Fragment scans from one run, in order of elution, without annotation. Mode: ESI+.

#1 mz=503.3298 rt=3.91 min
135.1207,3
162.0493,3
186.9958,3
232.0079,2
244.1712,100
245.1727,29
246.1488,2
260.1647,46
261.1677,4
262.1854,3
263.1846,2
353.4155,2
402.3322,3
410.1560,2
427.4649,6
436.0605,3
450.3782,4
460.1430,4

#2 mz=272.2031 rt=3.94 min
147.0674,5
158.0600,6
159.0688,52
160.0727,12
161.0733,4
168.0822,7
172.0771,24
173.0784,4
175.0594,11
183.0771,3
184.0768,31
185.0820,16
186.0879,7
188.0776,5
198.0909,5
200.1099,3
270.1848,44
272.2008,100

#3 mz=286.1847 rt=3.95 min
130.0643,8
147.0671,12
158.0592,20
159.0685,46
160.0738,16
162.0586,13
171.0686,11
172.0738,20
174.0596,14
175.0640,17
183.0678,13
184.0758,24
185.0810,23
186.0636,28
188.0750,9
198.0907,22
240.1365,11
286.1840,100

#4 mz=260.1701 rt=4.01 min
130.0667,1
146.0618,6
147.0688,8
148.0736,1
158.0624,2
159.0692,12
160.0739,2
162.0560,3
172.0763,3
173.0823,1
174.0576,1
175.0646,33
176.0688,5
186.0913,5
188.0722,8
189.0786,2
258.1776,1
260.1671,100

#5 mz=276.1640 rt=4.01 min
106.0635,3
132.0530,3
146.0596,6
147.0701,10
159.0693,17
172.0843,6
173.0810,5
174.0831,6
175.0632,100
176.0684,11
186.0852,4
188.0706,17
189.0732,5
202.0878,17
230.1094,4
273.2058,5
274.1823,71
276.1623,25

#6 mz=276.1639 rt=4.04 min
142.0615,4
146.0635,16
147.0729,9
159.0723,21
162.0562,6
173.0821,7
174.0580,4
175.0629,100
176.0703,8
178.0467,6
186.0896,10
188.0684,28
189.0767,6
202.0853,15
216.1063,5
273.2094,7
274.1837,55
276.1606,25

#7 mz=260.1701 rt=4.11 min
104.0501,1
133.0557,1
146.0609,8
147.0692,10
159.0699,1
162.0572,1
172.0741,1
174.0544,1
175.0648,49
176.0680,7
177.0705,1
186.0601,4
187.0606,1
188.0715,11
189.0780,3
202.0861,1
258.1675,1
260.1670,100

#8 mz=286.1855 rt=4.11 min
146.0620,11
158.0592,19
159.0682,68
160.0752,11
162.0563,24
171.0703,9
172.0754,21
174.0571,8
175.0641,27
183.0672,10
184.0775,30
188.0698,11
198.0928,51
199.0993,7
212.1085,10
240.1384,10
270.1873,6
286.1822,100

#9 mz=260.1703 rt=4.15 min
118.0685,1
130.0662,1
133.0551,2
146.0618,8
147.0693,9
148.0722,1
159.0699,1
162.0573,1
172.0780,1
175.0652,47
176.0681,6
186.0594,2
188.0728,10
189.0775,3
200.1087,1
202.0861,1
258.1753,1
260.1672,100

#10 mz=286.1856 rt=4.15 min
146.0632,9
158.0616,15
159.0705,44
162.0558,16
172.0763,33
174.0562,16
175.0638,25
176.0687,10
183.0721,10
184.0750,40
185.0829,17
186.0828,20
188.0728,9
198.0935,51
199.1006,10
200.0768,8
212.1064,13
286.1834,100

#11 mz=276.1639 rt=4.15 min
130.0685,4
146.0614,11
147.0669,13
156.0809,4
159.0712,22
160.0729,16
162.0574,11
172.0768,6
174.0557,9
175.0645,100
176.0699,15
188.0716,35
189.0731,6
202.0864,17
216.0936,4
273.2077,12
274.1834,73
276.1622,43

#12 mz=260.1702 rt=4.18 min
130.0661,1
133.0536,1
146.0611,13
147.0689,12
148.0726,1
161.0492,1
162.0559,1
174.0574,1
175.0653,81
176.0686,9
186.0576,1
188.0725,14
189.0766,5
200.1056,1
202.0877,1
260.1686,100

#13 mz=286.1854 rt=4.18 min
146.0600,9
158.0606,13
159.0679,52
160.0705,7
162.0567,17
172.0768,25
175.0631,26
176.0681,7
183.0687,19
184.0750,39
185.0826,15
186.0840,20
188.0716,10
198.0921,47
199.0973,12
212.1033,11
226.1238,7
286.1815,100

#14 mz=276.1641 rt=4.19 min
130.0620,5
133.0517,8
146.0618,12
147.0665,26
159.0688,29
160.0714,10
162.0575,8
172.0802,10
173.0782,8
175.0641,100
176.0678,26
186.0930,14
188.0718,37
189.0771,10
202.0855,10
203.0924,7
273.2003,15
274.1816,85

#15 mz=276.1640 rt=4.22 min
130.0658,8
146.0594,7
147.0671,11
159.0689,27
160.0700,6
162.0568,5
172.0759,9
173.0791,6
174.0574,7
175.0638,63
176.0690,12
186.0892,11
188.0716,16
189.0792,9
202.0876,7
214.1194,6
274.1821,100
276.1608,30

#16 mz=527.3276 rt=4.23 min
159.0731,6
169.0486,12
186.1132,6
190.9210,7
244.1631,7
256.1643,7
258.1884,8
260.1635,5
270.1851,100
271.1892,21
272.2012,19
275.1788,6
279.1156,10
313.1485,8
316.9953,7
321.1853,6
357.1945,12
527.3218,16

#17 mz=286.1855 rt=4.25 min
146.0610,11
156.0800,10
158.0618,18
159.0691,58
160.0749,9
162.0560,20
172.0768,24
175.0649,22
176.0712,7
183.0704,24
184.0773,55
185.0816,11
198.0928,64
199.0960,9
212.1083,9
226.1243,9
240.1394,10
286.1830,100

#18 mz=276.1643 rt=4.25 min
130.0674,3
146.0610,6
147.0682,7
159.0691,44
160.0672,8
162.0549,18
163.0633,7
172.0794,8
175.0640,87
176.0693,12
186.0900,19
187.0974,4
188.0715,19
189.0803,6
202.0879,12
273.2085,10
274.1819,100
276.1629,25

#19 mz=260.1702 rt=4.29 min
146.0641,7
147.0687,7
148.0713,3
159.0704,2
161.0508,1
174.0554,3
175.0652,36
176.0685,6
177.0782,1
186.0570,18
187.0574,3
188.0710,8
189.0768,4
200.0760,1
201.0834,1
202.0872,2
258.1521,8
260.1673,100

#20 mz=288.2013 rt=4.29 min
146.0617,4
158.0623,9
159.0693,40
160.0742,9
162.0552,13
172.0774,14
175.0636,14
183.0698,8
184.0776,22
185.0840,5
186.0842,12
188.0724,4
198.0923,29
199.0963,6
212.1076,5
268.1745,3
286.1831,42
288.1983,100

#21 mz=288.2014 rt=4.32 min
158.0607,9
159.0691,35
160.0719,5
162.0558,11
172.0765,12
173.0822,4
175.0633,10
176.0697,4
183.0702,5
184.0763,13
185.0817,5
186.0876,9
188.0722,5
198.0914,14
199.0983,3
212.1102,3
286.1833,31
288.1982,100

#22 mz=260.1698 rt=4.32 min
130.0735,1
146.0615,9
147.0682,9
148.0696,1
159.0670,1
162.0601,1
174.0520,3
175.0629,51
176.0659,4
186.0565,41
187.0602,6
188.0707,12
189.0779,4
200.0733,3
201.0810,1
202.0874,3
258.1515,27
260.1667,100

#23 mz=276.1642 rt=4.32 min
146.0636,8
147.0703,14
159.0699,8
160.0715,12
161.0781,3
162.0564,3
172.0788,2
173.0794,7
174.0773,4
175.0649,66
176.0668,10
188.0714,16
189.0791,4
202.0876,9
272.1740,3
273.2056,44
274.1874,100
276.1647,19

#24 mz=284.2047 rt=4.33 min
158.0620,37
159.0699,48
160.0752,16
162.0571,24
172.0754,37
173.0831,14
175.0614,28
176.0700,15
183.0689,31
184.0771,75
185.0829,16
186.0599,30
188.0694,19
198.0924,100
199.1013,18
202.0884,18
212.1048,14
284.2034,28

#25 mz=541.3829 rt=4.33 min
159.0733,3
160.0717,1
166.0374,3
185.0820,1
258.1425,2
263.8679,2
270.1870,100
271.1890,16
272.2027,67
273.2078,13
279.9792,2
284.1971,2
286.1831,3
288.1944,4
291.0723,2
312.0783,2
329.1855,1
342.9379,1

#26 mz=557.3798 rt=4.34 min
184.0715,5
186.0732,4
230.9899,5
244.0838,4
270.1865,100
271.1919,26
272.2009,66
273.2062,16
284.1981,17
285.2189,5
286.1790,99
287.1879,11
288.1996,77
289.1989,13
298.2234,6
299.2193,4
405.4839,4
516.7935,4

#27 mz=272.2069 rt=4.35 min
130.0670,1
145.0527,1
158.0617,1
159.0697,27
160.0737,4
168.0829,3
169.0886,1
172.0770,17
173.0812,3
175.0641,1
183.0706,1
184.0772,24
185.0836,14
186.0903,5
187.0949,1
198.0923,2
270.1874,29
272.2036,100

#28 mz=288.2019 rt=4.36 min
146.0612,2
158.0600,5
159.0688,29
160.0724,4
162.0555,11
172.0754,9
173.0821,3
175.0625,7
176.0706,2
183.0670,2
184.0761,9
185.0818,4
186.0895,11
188.0708,4
198.0921,12
270.1910,2
286.1822,14
288.1984,100

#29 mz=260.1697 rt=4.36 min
129.0555,1
146.0613,4
147.0675,8
159.0640,1
162.0543,2
172.0816,1
174.0538,2
175.0636,38
176.0661,5
186.0574,14
187.0602,3
188.0729,8
189.0740,2
200.0760,2
202.0878,1
214.1214,1
258.1498,9
260.1659,100

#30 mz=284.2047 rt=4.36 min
146.0587,11
158.0636,17
159.0689,56
160.0764,10
162.0576,18
172.0757,28
173.0806,10
174.0576,18
175.0631,31
183.0677,44
184.0766,82
185.0849,27
186.0590,34
198.0911,100
199.0968,17
212.1078,18
226.1222,30
240.1393,24

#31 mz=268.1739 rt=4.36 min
130.0681,1
145.0562,1
158.0613,2
159.0689,21
160.0731,3
168.0819,13
170.0597,1
172.0758,19
173.0851,3
183.0678,1
184.0772,100
185.0841,43
186.0917,14
198.0917,9
199.1013,1
200.1047,1
212.1092,1

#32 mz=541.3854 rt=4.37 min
81.0697,2
159.0650,3
175.1186,3
181.0641,2
182.0948,2
184.0698,2
186.0989,2
246.9597,2
270.1859,100
271.1904,18
272.2015,78
273.0621,2
273.2047,19
274.2214,2
286.1856,2
383.9569,2
388.8183,2
436.2465,2

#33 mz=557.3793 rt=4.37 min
270.1852,73
271.1900,18
272.2022,100
273.2031,5
284.1966,8
286.1812,52
287.1868,9
288.1992,75
289.2014,6
290.2244,4
298.2236,4
327.0028,3
330.2845,3
330.6552,3
360.2129,3
364.3549,4
410.9306,3
531.1637,3

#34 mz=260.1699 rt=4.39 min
104.0512,2
118.0646,1
146.0620,5
147.0695,8
148.0670,1
159.0660,3
175.0646,38
176.0694,8
177.0666,2
186.0567,12
187.0659,2
188.0693,9
189.0776,5
190.0797,2
200.1042,2
202.0826,2
258.1490,9
260.1669,100

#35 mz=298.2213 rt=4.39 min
155.0791,3
158.0585,3
159.0697,34
160.0732,9
162.0535,7
172.0762,64
173.0830,6
177.0472,3
183.0723,5
184.0779,11
185.0832,5
186.0795,4
194.0161,3
210.0971,9
229.1046,3
236.1037,4
296.1995,8
298.2191,100

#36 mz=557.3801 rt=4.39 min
106.0699,3
159.0711,5
160.0716,5
162.0620,3
175.0628,3
186.0905,3
198.0999,3
269.9595,3
270.1854,88
271.1908,24
272.2017,60
273.2026,12
284.2037,4
285.2149,3
286.1822,100
287.1870,12
288.1965,41
289.2030,4

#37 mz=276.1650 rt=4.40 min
104.0447,3
129.0557,2
130.0641,3
146.0611,2
147.0668,14
159.0678,6
160.0757,9
161.0784,8
172.0787,3
173.0817,5
175.0647,42
176.0684,8
188.0692,13
189.0830,8
202.0856,8
214.1207,3
273.2071,37
274.1857,100

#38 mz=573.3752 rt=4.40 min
159.0667,3
174.0650,3
198.0919,2
202.0949,2
202.8961,1
229.8480,1
272.2203,1
284.1982,1
286.1825,100
287.1847,22
288.1963,45
288.3408,1
289.2006,8
299.2110,2
300.2232,1
335.8569,1
407.6943,1
530.3568,1

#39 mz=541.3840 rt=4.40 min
130.1586,2
159.0732,2
185.0841,6
214.8614,3
270.0320,3
270.1857,100
271.1905,28
272.2013,56
273.2084,11
286.1772,16
290.0616,3
354.8550,2
368.4549,3
382.1610,3
383.9824,2
395.0398,3
425.6616,3
468.7975,2

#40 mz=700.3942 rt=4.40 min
158.0539,2
172.0787,3
187.0656,3
189.0809,3
232.0663,4
281.0573,2
286.0111,3
286.1821,100
287.1862,29
288.1943,64
289.2001,8
300.2122,3
437.1928,4
437.8995,2
440.1833,3
456.2003,4
511.7917,2
541.3342,3

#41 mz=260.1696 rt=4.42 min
146.0595,5
147.0686,8
153.8117,1
159.0634,1
160.0748,1
162.0583,2
170.0529,1
172.0741,1
174.0533,2
175.0638,52
176.0652,8
186.0533,6
187.0646,3
188.0726,13
189.0803,2
202.0849,1
258.1501,5
260.1668,100

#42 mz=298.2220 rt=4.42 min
81.0698,3
141.0601,3
145.0528,4
158.0619,3
159.0683,31
160.0712,4
162.0806,4
172.0766,43
173.0843,8
183.0745,5
184.0727,4
185.0832,3
186.0879,3
197.0822,4
198.0857,9
214.1146,4
296.1980,10
298.2185,100

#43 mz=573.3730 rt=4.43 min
159.0655,5
162.0453,7
198.1126,5
212.0954,5
270.1795,9
273.2053,7
284.1969,5
286.1808,42
287.1950,10
288.1998,100
289.2076,8
298.2187,12
299.2107,4
300.2011,7
301.1920,9
330.1922,6
368.0268,7
532.7521,6

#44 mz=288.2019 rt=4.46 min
146.0608,2
147.0684,1
158.0613,4
159.0696,19
160.0731,3
162.0570,6
172.0778,7
173.0815,1
175.0643,11
176.0703,3
184.0790,2
186.0874,10
188.0711,4
198.0927,2
214.1218,2
270.1842,2
286.1822,10
288.1986,100

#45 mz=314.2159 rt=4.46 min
158.0645,11
159.0699,47
160.0763,17
172.0774,35
173.0877,11
175.0630,36
176.0680,14
183.0654,14
184.0768,36
185.0813,15
186.0893,12
188.0794,23
196.0749,17
202.0873,23
212.1048,17
263.1186,12
312.2047,18
314.2130,100

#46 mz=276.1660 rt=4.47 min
146.0607,5
147.0689,7
159.0741,6
160.0750,8
161.0755,4
162.0704,1
172.0758,2
173.0808,6
175.0649,38
176.0680,5
186.0889,4
187.0956,1
188.0736,7
189.0755,2
190.0727,1
204.1055,1
273.2063,27
274.1848,100

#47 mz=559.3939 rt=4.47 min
159.0688,4
162.0518,3
172.0788,6
221.0343,3
248.0532,3
270.1863,100
271.1902,29
272.2010,50
273.2037,11
274.2178,4
284.1941,4
286.1855,11
287.1841,7
288.1945,86
289.1998,19
292.1743,4
297.0401,3
474.7093,4

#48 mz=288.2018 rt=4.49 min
146.0613,2
147.0674,2
158.0620,4
159.0693,26
160.0707,4
162.0567,11
163.0601,3
172.0767,7
175.0635,12
176.0684,2
184.0764,2
186.0897,11
188.0737,3
189.0771,2
198.0921,2
242.1577,2
286.1859,7
288.1989,100

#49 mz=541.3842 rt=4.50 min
270.1874,61
271.1907,11
272.2031,100
273.2059,16

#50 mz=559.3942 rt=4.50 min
72.0830,2
170.0364,2
171.1437,2
184.0789,1
203.0325,2
270.1837,31
271.1910,7
272.2028,100
273.2069,24
274.1957,2
284.1940,3
286.1809,3
287.2189,2
288.1967,53
289.1965,10
299.1091,2
311.9770,2
346.3934,2

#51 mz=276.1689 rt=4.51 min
130.0693,2
146.0615,5
147.0688,8
159.0689,17
160.0726,23
161.0751,4
162.0803,3
172.0772,7
173.0806,16
174.0838,7
175.0650,37
176.0682,9
187.0908,2
188.0742,15
189.0773,5
202.0890,4
273.2070,100
274.1944,86

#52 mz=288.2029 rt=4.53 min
130.0673,1
144.0459,1
158.0623,4
159.0705,38
160.0725,4
162.0572,9
172.0769,10
173.0829,2
175.0642,6
176.0715,2
186.0927,12
187.0962,2
188.0735,2
200.1080,2
214.1240,1
270.1867,3
286.1848,2
288.1996,100

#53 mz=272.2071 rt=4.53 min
130.0695,1
146.0608,1
158.0606,1
159.0699,20
160.0719,5
168.0823,2
172.0772,13
173.0823,3
175.0658,1
184.0777,13
185.0845,7
186.0922,4
198.0907,1
200.1102,1
270.1872,17
272.2042,100

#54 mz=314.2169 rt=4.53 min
158.0633,13
159.0702,32
160.0730,13
162.0552,15
172.0790,41
173.0787,7
175.0647,8
177.0729,8
184.0763,33
185.0797,10
188.0741,8
196.0777,7
200.1111,10
202.0887,10
212.1050,8
216.1078,8
296.2029,8
314.2122,100

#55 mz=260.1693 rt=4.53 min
130.0643,1
133.0544,2
146.0606,3
147.0694,7
156.0810,2
158.0541,2
174.0494,2
175.0644,45
176.0688,6
186.0546,7
187.0571,2
188.0752,5
189.0806,3
190.0768,2
199.0740,2
255.0794,2
258.1570,3
260.1669,100

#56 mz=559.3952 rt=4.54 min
159.0654,4
175.0684,3
243.1090,3
270.1876,63
271.1890,16
272.0694,2
272.2024,100
273.2093,18
277.1283,2
286.1779,3
287.9019,2
288.1960,69
288.7577,2
289.2003,16
290.1789,2
298.2246,3
368.2719,2
393.8250,2

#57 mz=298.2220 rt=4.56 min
145.0525,2
146.0578,1
158.0619,2
159.0699,38
160.0752,6
172.0774,48
173.0828,8
183.0702,1
184.0775,4
185.0846,3
186.0927,5
198.0941,6
199.0968,2
200.1082,2
210.0923,2
212.1088,1
296.2036,8
298.2204,100

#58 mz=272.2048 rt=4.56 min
130.0623,2
146.0623,2
147.0692,2
158.0638,2
159.0690,26
160.0748,4
168.0817,4
172.0774,16
173.0853,3
174.0867,1
175.0627,4
184.0777,20
185.0835,12
186.0871,8
187.0903,1
198.0936,2
270.1872,26
272.2032,100

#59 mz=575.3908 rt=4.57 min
101.0052,3
159.0692,3
162.0538,3
248.9277,3
263.1440,3
284.2083,4
285.1870,3
286.1836,13
287.1833,3
288.1980,100
288.3318,3
289.1998,19
296.1705,4
314.2125,4
343.9188,4
345.6824,3
426.7021,4
502.5914,3

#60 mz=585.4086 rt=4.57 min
143.0050,4
159.0697,8
172.0791,5
173.0839,4
270.1902,12
271.1676,6
272.2033,14
275.0844,5
288.1958,38
296.2030,20
297.2054,7
297.9641,4
298.2167,100
299.2221,23
299.7492,4
300.2128,5
314.2174,12
510.2510,4

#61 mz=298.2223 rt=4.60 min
130.0673,1
145.0536,1
158.0635,3
159.0692,32
160.0731,7
172.0767,40
173.0827,12
174.0874,1
184.0777,5
185.0834,2
186.0948,2
198.0908,3
199.1002,2
200.1065,1
210.0943,3
212.1071,1
296.2033,5
298.2192,100

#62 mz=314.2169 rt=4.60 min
146.0595,4
158.0647,11
159.0701,36
160.0744,10
162.0569,9
172.0785,31
173.0821,9
174.0585,5
175.0633,11
176.0710,8
183.0665,7
184.0766,15
186.0925,6
198.0929,6
212.1049,7
216.1065,7
296.2023,7
314.2140,100

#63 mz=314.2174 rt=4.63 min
158.0611,12
159.0690,46
160.0755,9
162.0572,11
172.0762,32
174.0574,12
175.0646,10
176.0702,7
183.0692,6
184.0772,19
185.0832,5
186.0897,11
188.0732,7
198.0907,7
212.1073,6
216.1017,6
296.2007,11
314.2133,100

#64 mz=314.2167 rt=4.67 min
158.0636,10
159.0693,66
160.0744,16
162.0554,15
172.0784,36
173.0851,10
175.0637,24
176.0696,10
184.0757,22
185.0777,10
186.0912,9
188.0731,10
198.0922,11
202.0832,7
210.0953,8
296.2039,10
312.2008,7
314.2134,100

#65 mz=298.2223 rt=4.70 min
158.0596,2
159.0694,29
160.0735,7
172.0770,30
173.0820,8
183.0707,2
184.0775,5
185.0811,2
186.0934,3
196.0785,2
198.0912,3
199.0953,2
210.0909,3
211.0959,2
212.1051,1
224.1075,1
296.2026,15
298.2192,100

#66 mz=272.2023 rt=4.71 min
130.0643,4
146.0624,9
147.0655,5
159.0683,34
160.0780,5
172.0769,22
173.0792,3
174.0596,4
175.0669,15
184.0753,34
185.0853,21
186.0601,8
188.0699,8
191.9709,4
198.0888,6
259.1267,5
270.1864,39
272.2025,100

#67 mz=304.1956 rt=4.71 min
132.0490,6
146.0624,20
147.0655,7
159.0654,38
162.0618,17
172.0782,14
175.0659,73
178.0500,6
181.0904,11
186.0869,7
199.0650,9
201.0665,8
203.0235,7
204.0966,10
214.0869,12
301.2385,8
302.2134,100
304.1915,9

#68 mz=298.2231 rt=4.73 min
145.0523,1
146.0616,1
158.0599,2
159.0706,39
160.0741,6
172.0782,48
173.0834,11
174.0882,1
184.0774,3
185.0861,2
186.0900,3
198.0926,4
199.0991,1
210.0922,1
211.1005,1
212.1089,1
296.2025,3
298.2206,100

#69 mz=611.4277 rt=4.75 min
162.0582,3
172.0816,6
173.0838,4
175.0601,3
185.0835,4
198.0947,3
256.1292,3
287.1817,3
296.2021,12
296.7549,3
298.2179,100
299.2205,17
312.1799,4
313.1943,4
314.2136,80
315.2204,5
429.2600,4
512.2397,3

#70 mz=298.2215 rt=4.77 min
145.0510,4
158.0636,4
159.0696,38
160.0760,5
162.0595,4
172.0767,37
173.0834,14
184.0777,13
185.0823,6
186.0823,5
196.0745,5
197.0859,4
198.0901,5
199.1013,4
210.0908,8
211.0940,5
296.2024,36
298.2176,100

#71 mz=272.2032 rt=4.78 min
155.0712,7
156.0809,6
159.0696,43
161.0813,5
172.0750,27
174.0577,6
175.0655,26
184.0746,29
185.0863,11
188.0747,23
198.0910,9
201.0804,12
202.0618,6
214.1252,7
218.1158,8
219.1053,7
270.1844,43
272.2027,100

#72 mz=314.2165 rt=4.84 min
146.0625,9
147.0678,5
158.0632,5
159.0673,18
160.0716,3
162.0568,4
172.0783,11
174.0562,8
175.0628,24
176.0686,4
184.0764,8
186.0614,5
188.0712,12
189.0762,7
198.0906,8
202.0918,3
312.2295,18
314.2122,100

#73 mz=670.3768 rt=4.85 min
94.0754,15
113.0270,16
129.0556,56
155.1266,20
159.0008,14
167.0737,15
169.0485,16
170.9933,14
211.1373,27
245.0462,14
314.1306,15
315.1006,35
381.2612,100
385.0946,15
391.2009,20
503.2443,26
527.3137,54
561.2828,16

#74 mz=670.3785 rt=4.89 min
129.0602,17
143.0809,20
171.0017,16
183.0070,16
189.0059,26
211.1278,28
221.0246,16
245.0504,20
264.0436,19
305.1134,19
381.2616,100
409.1699,29
503.2514,21
504.2634,17
527.3184,49
537.1957,18
554.1780,19
560.2114,16

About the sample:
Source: Pseudomonas aeruginosa
Acquired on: microTOF LC
Run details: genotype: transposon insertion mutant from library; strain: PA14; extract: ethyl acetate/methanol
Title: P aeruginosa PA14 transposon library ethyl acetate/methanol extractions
